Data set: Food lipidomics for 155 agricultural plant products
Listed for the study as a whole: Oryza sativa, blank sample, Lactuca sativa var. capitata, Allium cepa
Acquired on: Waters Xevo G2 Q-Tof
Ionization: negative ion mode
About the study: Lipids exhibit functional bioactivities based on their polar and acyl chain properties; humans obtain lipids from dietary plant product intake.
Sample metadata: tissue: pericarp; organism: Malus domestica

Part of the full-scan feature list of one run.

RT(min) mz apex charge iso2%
4.87 856.598 3.8e2 - -
4.87 381.378 2.3e2 - -
4.87 485.282 2.0e2 - -
4.87 871.689 1.2e2 - -
4.88 669.444 2.2e2 - -
4.88 847.589 4.8e2 - -
4.88 661.512 4.2e2 - -
4.88 115.002 3.6e2 - -
4.88 856.622 3.6e2 - -
4.88 671.469 2.9e2 - -
4.88 796.580 1.3e2 - -
4.89 368.364 6.0e2 - -
4.89 1018.697 2.7e2 - -
4.89 199.802 2.4e2 - -
4.89 878.625 2.2e2 - -
4.89 821.572 1.6e2 - -
4.89 507.433 3.1e2 - -
4.89 882.547 3.0e2 - -
4.89 804.571 3.0e2 - -
4.89 873.578 1.9e2 - -
4.90 468.454 3.9e2 - -
4.90 322.722 2.3e2 - -
4.90 849.598 1.8e2 - -
4.90 199.807 2.6e2 - -
4.90 324.715 2.2e2 - -
4.90 430.624 1.3e2 - -
4.91 845.623 4.6e2 - -
4.91 472.381 4.4e2 - -
4.91 652.486 3.4e2 - -
4.91 182.838 1.6e2 - -
4.91 745.553 5.6e2 - -
4.91 651.480 4.4e2 - -
4.91 691.432 3.5e2 - -
4.91 803.553 3.2e2 - -
4.91 535.479 2.5e2 - -
4.91 509.461 2.3e2 - -
4.92 144.884 2.9e2 - -
4.92 696.482 2.5e2 - -
4.92 136.053 2.3e2 - -
4.92 748.565 1.6e2 - -
